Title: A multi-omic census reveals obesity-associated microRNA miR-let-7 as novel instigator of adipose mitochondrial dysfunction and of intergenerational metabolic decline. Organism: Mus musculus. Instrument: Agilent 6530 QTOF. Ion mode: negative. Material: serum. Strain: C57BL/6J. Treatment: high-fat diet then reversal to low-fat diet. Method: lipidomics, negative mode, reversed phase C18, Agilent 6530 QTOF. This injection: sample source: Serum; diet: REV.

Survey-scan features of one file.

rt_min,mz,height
6.48,143.990,3.9e3
6.49,858.564,1.1e4
6.49,940.581,3.4e3
6.50,624.555,8.3e3
6.51,954.642,4.3e3
6.51,752.557,3.2e4
6.51,834.562,6.5e3
6.52,872.638,2.1e4
6.52,667.596,5.3e3
6.54,621.471,7.1e3
6.56,842.669,2.8e4
6.56,860.630,3.5e3
6.58,896.640,1.2e4
6.62,605.476,2.8e4
6.63,845.673,5.4e4
6.63,920.641,6.3e3
6.63,1009.679,4.2e3
6.64,806.649,2.0e4
6.64,927.677,1.0e4
6.64,778.568,8.7e3
6.64,948.674,4.4e3
6.66,866.671,1.6e4
6.69,860.670,3.4e3
6.70,800.660,1.8e4
6.70,768.634,1.7e4
6.70,828.657,1.6e4
6.70,1035.695,7.3e3
6.70,848.647,5.6e3
6.70,882.636,4.6e3
6.70,910.659,4.2e3
6.71,871.690,9.1e4
6.71,953.692,1.6e4
6.71,1117.697,3.4e3
6.71,797.652,3.4e3
6.72,650.570,3.7e3
6.76,794.649,1.4e4
6.76,798.647,7.4e3
6.76,826.676,1.7e4
6.76,854.670,1.0e4
6.76,908.649,4.3e3
6.81,830.666,9.7e3
6.82,824.660,4.9e3
6.84,730.573,7.7e3
6.85,395.387,7.7e3
6.85,874.660,7.1e3
6.86,676.585,4.7e3
6.86,731.576,3.8e3
6.89,875.661,4.0e3
6.89,695.533,3.6e3
6.94,579.391,5.1e3
6.98,874.680,5.2e3
6.99,859.688,1.2e4
7.00,842.671,1.1e5
7.00,924.674,3.0e4
7.00,942.643,6.9e3
7.00,1173.760,4.7e3
7.00,782.650,1.3e5
7.00,818.626,3.6e4
7.00,896.644,3.5e4
7.00,873.687,1.0e4
7.00,902.693,6.6e3
7.00,864.652,6.3e3
7.00,828.655,5.8e3
7.04,814.676,5.7e3
7.06,898.692,1.0e4
7.07,928.706,5.6e3
7.07,968.649,5.6e3
7.08,808.666,8.6e4
7.08,868.687,7.0e4
7.08,844.656,3.1e4
7.08,922.659,2.3e4
7.08,950.690,1.9e4
7.09,802.575,8.8e3
7.09,890.669,4.5e3
7.09,854.671,4.1e3
7.10,721.542,3.4e3
7.12,778.574,9.1e3
7.14,756.589,4.8e3
7.15,804.589,1.3e4
7.19,862.595,3.4e3
7.20,652.587,1.9e4
7.20,780.590,1.4e4
7.20,628.541,5.9e3
7.22,1175.776,1.1e4
7.31,654.562,1.3e4
7.31,732.575,7.4e3
7.31,681.584,6.5e3
7.32,678.602,4.4e4
7.32,708.612,3.8e3
7.33,618.580,5.8e3
7.33,955.708,5.4e3
7.34,873.705,2.1e4
7.34,856.687,1.9e4
7.34,796.665,2.5e4
7.34,832.643,7.7e3
7.34,938.690,5.7e3
7.35,910.661,6.8e3
7.36,828.691,7.7e3
7.36,858.692,4.1e3
7.42,826.675,4.6e3
